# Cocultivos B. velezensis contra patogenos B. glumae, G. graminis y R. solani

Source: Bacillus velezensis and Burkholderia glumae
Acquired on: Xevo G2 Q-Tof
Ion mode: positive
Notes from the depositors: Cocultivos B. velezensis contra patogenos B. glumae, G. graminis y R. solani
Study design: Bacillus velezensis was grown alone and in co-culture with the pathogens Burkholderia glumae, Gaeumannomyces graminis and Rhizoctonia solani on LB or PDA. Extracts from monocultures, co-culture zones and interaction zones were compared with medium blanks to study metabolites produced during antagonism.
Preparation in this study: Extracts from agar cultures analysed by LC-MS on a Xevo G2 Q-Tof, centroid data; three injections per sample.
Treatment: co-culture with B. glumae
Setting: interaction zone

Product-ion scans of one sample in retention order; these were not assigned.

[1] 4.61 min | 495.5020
strong (>30%): 495.498 184.079
medium (5-30%): 104.112 125.004 86.098 185.083
weak (<5%): 410.106 266.255 212.236 284.265 112.084 125.058 94.072 98.992 155.018 479.246 211.016 300.076 325.279 396.420 165.117 238.127

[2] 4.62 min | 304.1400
strong (>30%): 170.102 171.113 172.112 156.084
medium (5-30%): 171.099 196.123 197.124 227.885 157.088 133.033 209.883 167.078 130.069 173.120 210.137 143.085 229.109 178.087 184.124 211.140 207.883 225.890

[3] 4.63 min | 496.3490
strong (>30%): 184.079 104.110 86.100 125.004
medium (5-30%): 105.112 98.989 166.063 109.111 266.259 256.222 107.085 325.289 284.263 96.046 129.025 166.084 160.978 371.186 419.804 166.830 211.190 481.311

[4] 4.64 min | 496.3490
strong (>30%): 184.076 104.111 125.004 86.100
medium (5-30%): 185.075 212.242 266.248 211.961 166.068 98.985 313.288 211.184
weak (<5%): 240.234 178.139 389.189 129.079 327.311 326.289 87.102 94.063 151.962 325.309

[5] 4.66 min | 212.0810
strong (>30%): 122.063 155.043 154.037 146.063 94.073 179.046 169.060
medium (5-30%): 122.101 99.032 178.034 155.026 140.055 197.057 180.046 147.074 109.058 109.085 126.043 182.028 92.053 136.028 120.042

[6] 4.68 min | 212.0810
strong (>30%): 155.045 122.064 147.069
medium (5-30%): 154.039 179.044 94.071 178.039 136.079 197.057 196.045 182.032 109.057 146.067 120.085 169.065 151.048 95.073 123.068 124.079 126.036 108.087 140.022

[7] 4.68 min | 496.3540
strong (>30%): 184.078 104.110 86.101
medium (5-30%): 87.113 126.095 125.006 285.262 184.180 112.079 120.089 455.261 95.088 267.256 284.265 108.094 155.011 70.068 398.158 213.252 214.051 237.245 210.137

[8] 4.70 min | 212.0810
strong (>30%): 122.063 155.044 146.063 197.056 154.035 109.061 136.078 179.048 99.030 140.054
medium (5-30%): 147.070 150.036 166.083 199.080 212.083 110.059 94.070 170.064 165.975 123.064 119.053 128.066

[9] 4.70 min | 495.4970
strong (>30%): 495.498
medium (5-30%): 184.078 266.250 86.100 104.114
weak (<5%): 98.983 267.265 125.004 212.248 268.264 259.123 140.113 241.239 232.898 121.104 118.094 124.082 349.230 264.242 150.029 352.778 295.278

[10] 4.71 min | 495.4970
strong (>30%): 495.497 184.079
medium (5-30%): 266.256 125.007 104.111 284.261 466.164 86.102
weak (<5%): 140.111 212.243 116.056 249.248 149.132 213.246 240.151 105.105 234.025 451.288 155.075 236.239 242.088 106.074

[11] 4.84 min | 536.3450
strong (>30%): 114.095
medium (5-30%): 325.276 115.097 109.107 93.070
weak (<5%): 326.282 83.090 96.088 148.081 95.092 325.296

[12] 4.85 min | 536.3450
strong (>30%): 114.095
medium (5-30%): 325.283 115.098 95.089
weak (<5%): 326.279 211.146 84.087 109.109

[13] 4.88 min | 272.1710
strong (>30%): 170.099 171.108 156.086 157.093
medium (5-30%): 184.120 172.114 129.071 184.106 168.086 128.071 272.168 260.132 226.159 185.125 226.144 142.080 130.068 158.095 183.102
weak (<5%): 155.085 154.076 175.075

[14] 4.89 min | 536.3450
strong (>30%): 114.095
medium (5-30%): 325.283 110.065 249.098 115.096 132.101 297.267 135.118 99.073
weak (<5%): 107.087 467.760 133.105 137.136 327.202 111.090 174.134 476.800 154.133 267.113 299.266 536.352 138.075

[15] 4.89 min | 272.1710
strong (>30%): 170.100 171.109 156.085 157.091
medium (5-30%): 172.115 184.120 226.161 166.942 141.074 157.191 110.084 196.117 173.119 197.088
weak (<5%): 153.077 91.059 155.102 128.068 143.089 79.058 158.095 129.076

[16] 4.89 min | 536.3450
strong (>30%): 114.095
medium (5-30%): 325.279 302.252 343.196 86.098 308.150 110.072 175.041 362.218 137.119
weak (<5%): 365.330 490.233 310.134 438.321 99.072 242.254 477.857 461.241 115.094 326.270 149.133 235.140

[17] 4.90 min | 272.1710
strong (>30%): 170.101 171.109 156.087 157.093 172.115
medium (5-30%): 184.120 158.097 168.085 197.120
weak (<5%): 155.084 132.906 196.118 196.237 169.093 154.076 260.134 153.142 167.095 130.071 226.160 166.081 128.067

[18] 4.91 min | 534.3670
strong (>30%): 114.095 137.072 534.372 308.133 475.813
medium (5-30%): 325.284 476.809 456.797 152.113 115.099 479.369 425.104 198.098 247.084 420.278 154.079 192.053 246.901 392.333 223.147 138.076 167.126

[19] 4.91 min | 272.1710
strong (>30%): 170.102 171.109 156.084 157.091
medium (5-30%): 184.116 155.090 172.122 172.112 128.061 185.126 197.095 153.073 172.132 196.121 272.171 91.057 182.094 141.070 173.097 94.069 169.099 226.164

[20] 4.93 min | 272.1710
strong (>30%): 170.102 171.107 172.117 156.086
medium (5-30%): 157.090 185.121 155.086 184.108 129.072 158.093 184.124 142.080 168.087 210.143
weak (<5%): 106.066 115.056 153.075 245.183 104.051 197.081 95.054 131.926

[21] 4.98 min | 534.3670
strong (>30%): 534.360 137.071
medium (5-30%): 308.130 392.286 474.820 456.812
weak (<5%): 281.066 329.104 265.175 332.304 376.216 114.092 107.051 294.135 459.369 139.817 421.312 156.139 248.110 172.074 437.308 140.093

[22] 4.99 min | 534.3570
strong (>30%): 534.361
medium (5-30%): 137.074 296.216 456.813 114.096 420.278 474.816 130.068 308.263 248.105 392.296 392.273 152.110 455.350 475.824
weak (<5%): 165.083 99.069 393.290 459.827 290.106 297.204 156.080

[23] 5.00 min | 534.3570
strong (>30%): 534.359
medium (5-30%): 137.074 308.127 393.281 249.093 152.035 261.135 475.809
weak (<5%): 474.816 137.082 457.347 128.077 99.088 138.077 181.177 376.286 114.093 152.114 457.319 392.297 308.163 325.286

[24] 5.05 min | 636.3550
strong (>30%): 636.360
medium (5-30%): 592.813 271.136 514.403 121.066 270.338 452.004 616.775 105.074 384.191 463.261 301.137 155.069 325.167
weak (<5%): 70.067 139.078 170.000 309.169 183.104 271.149 287.157 113.137

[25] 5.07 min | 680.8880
strong (>30%): 680.882
medium (5-30%): 463.263 375.199 507.281
weak (<5%): 155.075 598.464 184.109 287.151 515.790 344.232 419.751 105.073 675.445 405.224 347.187 79.056 624.293 200.126 58.044 257.121 332.183 95.056

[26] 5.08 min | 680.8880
strong (>30%): 680.883
medium (5-30%): 82.040 271.153 105.073 258.148 375.214
weak (<5%): 507.280 251.121 419.223 463.265 288.157 317.165 405.198 199.127 347.198 420.234 374.416 562.276 450.250 80.057 133.108 323.304

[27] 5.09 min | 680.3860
strong (>30%): 680.384
medium (5-30%): 507.284
weak (<5%): 551.318 331.186 183.105 596.331 609.013 227.140 375.198 419.236 185.078 449.248 159.115 503.131 401.345 172.114 640.372 126.057 155.066 611.342 507.771 508.945

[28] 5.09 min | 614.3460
strong (>30%): 614.345
medium (5-30%): 287.144 507.292 273.141 105.070 199.119 287.160 111.047 463.256 112.056 539.596 595.350 169.115 436.252 259.110 131.096 147.080 309.254 445.296 183.103 233.090 593.893

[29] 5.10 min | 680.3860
strong (>30%): 680.387
weak (<5%): 228.088 639.373 105.069 507.294 170.102 507.280 507.261 438.659 360.197 629.672 306.174 361.696 375.198 623.070 479.261 619.385 215.127 379.296 271.024 309.157 528.288

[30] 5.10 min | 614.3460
strong (>30%): 614.343
medium (5-30%): 101.071 598.532 169.087 147.075 271.149 463.274 464.255 167.079 347.176 453.342 551.311 547.377 140.987 265.137 272.160 441.264 253.151 105.070 185.075 611.343 337.235

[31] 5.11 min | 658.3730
strong (>30%): 658.371
medium (5-30%): 105.073 655.331 463.273 336.201 80.059 198.124
weak (<5%): 287.150 595.335 449.251 551.319 238.263 383.216 243.130 156.137 215.087 485.268 288.229 238.179 103.061 185.120 225.122

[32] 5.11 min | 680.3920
strong (>30%): 680.388
medium (5-30%): 419.224
weak (<5%): 487.734 318.183 423.926 478.196 463.255 656.349 375.218 375.708 197.171 169.080 87.049 106.075 170.096 158.938 299.906 155.071 242.217 245.086 359.219 407.246

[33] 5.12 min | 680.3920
strong (>30%): 680.387
medium (5-30%): 507.789 507.283
weak (<5%): 315.198 148.085 427.215 540.413 283.118 645.565 582.349 595.355 535.278 651.422 477.171 109.103 269.170 328.235 126.071 216.100 336.188 434.307 672.777

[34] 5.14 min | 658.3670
strong (>30%): 658.372
medium (5-30%): 271.156
weak (<5%): 441.230 409.302 523.281 207.175 105.075 568.313 238.263 81.086 611.377 222.135 516.152 412.257 121.109 118.972 244.290 570.338 200.100 362.686 419.720 125.089

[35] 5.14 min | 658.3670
strong (>30%): 658.369
weak (<5%): 449.256 613.329 133.089 336.216 463.279 655.385 392.657 265.135 155.073 611.334 425.205 479.276 428.724 201.121 196.091 228.131 303.106 130.072 303.153 375.192 429.266

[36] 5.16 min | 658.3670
strong (>30%): 658.373
medium (5-30%): 507.293
weak (<5%): 251.127 419.231 336.209 361.185 235.118 105.073 224.084 287.163 197.098 397.295 463.271 338.976 331.691 190.145 243.132 91.055 447.275 553.335 619.427 612.335

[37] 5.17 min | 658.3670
strong (>30%): 658.373
medium (5-30%): 643.832 143.122 342.222 131.046 449.228 397.223
weak (<5%): 120.088 636.939 271.169 342.200 199.101 336.206 551.310 536.349 141.065 201.122 221.099 548.488 123.126 353.191 551.337

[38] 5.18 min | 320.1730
strong (>30%): 120.085 170.102
medium (5-30%): 171.109 103.057 91.058 172.115 156.085 157.092 184.118 121.087
weak (<5%): 228.105 93.072 95.091 182.101 168.085 77.041

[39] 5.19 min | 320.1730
strong (>30%): 120.084 170.101 171.109 103.058
medium (5-30%): 184.116 156.085 172.115 91.058 157.092 228.106 182.101 121.089 168.086 79.058 107.053
weak (<5%): 104.059 77.044 105.073 274.167 258.130 93.072 259.141

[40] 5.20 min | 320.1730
strong (>30%): 170.101 171.108
medium (5-30%): 120.085 156.085 172.114 184.117 157.092 228.107 182.100 103.058 168.085
weak (<5%): 274.166 128.066 129.073 320.171 259.143 169.090 183.105 158.097 155.087 229.115 121.086

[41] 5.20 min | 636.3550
strong (>30%): 636.356
medium (5-30%): 271.167 560.772 419.242
weak (<5%): 183.103 287.152 199.106 375.216 120.080 463.257 337.210 243.127 347.158 214.122 479.262 595.334 315.192 596.884 228.159 111.045 210.178 539.804

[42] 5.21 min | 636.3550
strong (>30%): 636.358
medium (5-30%): 131.079 560.777 314.170 126.068 547.737
weak (<5%): 105.076 534.634 213.114 316.193 505.955 308.169 551.271 584.320 602.341 419.237 527.717 168.090 289.040 205.059 303.155 106.073

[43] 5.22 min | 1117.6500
strong (>30%): 1117.649
weak (<5%): 727.493 258.995 611.395 595.334

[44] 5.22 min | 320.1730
strong (>30%): 170.101 171.108
medium (5-30%): 156.085 172.115 184.117 157.092 120.084 182.101 228.106 168.083 183.108 258.135 274.167
weak (<5%): 128.067 103.057 320.174 155.084 214.092 158.096 169.091 196.077 129.074

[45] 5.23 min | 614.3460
strong (>30%): 614.343
medium (5-30%): 507.292 105.073 331.181 595.340 122.065 215.093 155.073 178.134
weak (<5%): 228.142 89.065 562.310 536.807 152.071 611.332 309.131 183.105 204.118 227.129 249.290 523.284 355.196

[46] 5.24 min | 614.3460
strong (>30%): 614.343
medium (5-30%): 375.208 567.316 199.122
weak (<5%): 105.077 463.258 111.043 119.082 121.069 507.290 568.323 128.062 347.184 243.133 294.189 611.325 199.100 419.238 170.935 211.150 243.118 271.147

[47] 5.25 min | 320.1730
strong (>30%): 170.101 171.108 103.058
medium (5-30%): 172.114 156.086 157.092 91.057 184.118 120.085 183.108 182.099 228.106 274.163 79.058 258.136 259.139
weak (<5%): 128.065 77.039 210.094 107.052 320.174 155.088

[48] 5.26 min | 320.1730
strong (>30%): 170.102 171.109 172.115 120.085
medium (5-30%): 103.058 156.085 91.057 157.092 184.119 228.110 183.107 107.051 104.060 79.057
weak (<5%): 182.100 196.126 129.072 229.118 155.090 168.083 185.119 259.142

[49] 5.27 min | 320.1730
strong (>30%): 170.100 171.108 120.085 184.114
medium (5-30%): 172.118 103.057 228.111 91.058 156.085 157.091 182.098 320.175 183.108 173.100 219.113 259.141 168.087 128.066 79.058 214.095 181.083 104.056

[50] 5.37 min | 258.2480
strong (>30%): 72.049 230.256
medium (5-30%): 240.238 188.110 71.088 212.244 240.252 85.104 169.844 204.139 205.135 241.241 129.075 122.963 130.080 60.051 160.120 244.765 117.063 184.214 120.083 69.072

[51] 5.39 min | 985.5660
strong (>30%): 985.569
weak (<5%): 639.374 287.147 200.106

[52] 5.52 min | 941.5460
strong (>30%): 941.541
weak (<5%): 595.346 419.232 611.333 331.178 507.284 243.121 287.153

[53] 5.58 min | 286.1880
strong (>30%): 170.101 171.109
medium (5-30%): 156.086 184.117 157.093 172.115 129.073 128.065
weak (<5%): 196.117 169.093 198.135 153.075 183.109 240.182 168.088 197.125 182.101 185.119 91.058 115.056

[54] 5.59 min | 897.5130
strong (>30%): 897.513
weak (<5%): 551.315 463.261 287.154 375.208 567.309 331.175 479.252 271.160

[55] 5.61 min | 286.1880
strong (>30%): 170.102 171.109
medium (5-30%): 156.086 184.118 172.116 157.094
weak (<5%): 197.124 129.074 128.067 169.091 185.118 196.118 155.091 142.080 182.103 198.130 141.073 240.183 168.089

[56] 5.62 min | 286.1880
strong (>30%): 170.101 171.109
medium (5-30%): 156.086 184.118 172.116 157.091
weak (<5%): 155.087 196.117 198.134 168.084 128.067 185.119 129.072 240.182 197.122 182.102 173.116

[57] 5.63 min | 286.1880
strong (>30%): 170.102 171.108
medium (5-30%): 156.086 172.116 157.093 184.118
weak (<5%): 129.075 240.182 196.118 169.096 197.122 168.085 155.080 128.067 173.122

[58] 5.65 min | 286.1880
strong (>30%): 170.101 171.109 156.085
medium (5-30%): 184.118 157.093 172.116 142.082 155.087 198.131
weak (<5%): 197.122 169.095 128.064 168.087 131.080 240.178 127.056 196.117 154.071 129.077 153.074

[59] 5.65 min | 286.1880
strong (>30%): 170.101 171.109 156.085
medium (5-30%): 184.116 157.093 172.118 196.117 155.086 141.072
weak (<5%): 128.068 169.090 198.133 182.100 240.189 129.072 167.073 197.122 153.079 91.057 143.090 158.097

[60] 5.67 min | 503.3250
strong (>30%): 503.322
medium (5-30%): 467.368 77.041 268.154 406.797
weak (<5%): 105.078 407.812 459.328 147.047 397.246 379.215 239.139 209.000 148.050 250.104 355.332 380.242 121.103 259.166 379.243 408.787 485.329

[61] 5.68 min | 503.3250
strong (>30%): 503.324
medium (5-30%): 147.047 268.146
weak (<5%): 148.046 362.220 493.169 134.041 162.072 201.101 361.223 355.257 391.784 432.307 107.093 337.221 486.314 149.035 226.066 320.012 485.318 105.074 229.161

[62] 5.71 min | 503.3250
strong (>30%): 503.322
medium (5-30%): 379.237 381.119
weak (<5%): 147.044 134.035 254.134 304.175 427.794 259.171 269.160 81.071 268.153 211.145 135.032 147.056 390.801 253.115 400.396 173.899 268.133 137.084 202.103

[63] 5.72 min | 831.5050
strong (>30%): 105.074 225.133
medium (5-30%): 89.063 133.091 106.076 131.090 147.085 121.068 226.135
weak (<5%): 103.059 87.045 77.040 251.155 269.161 223.114 145.065 91.061 175.101
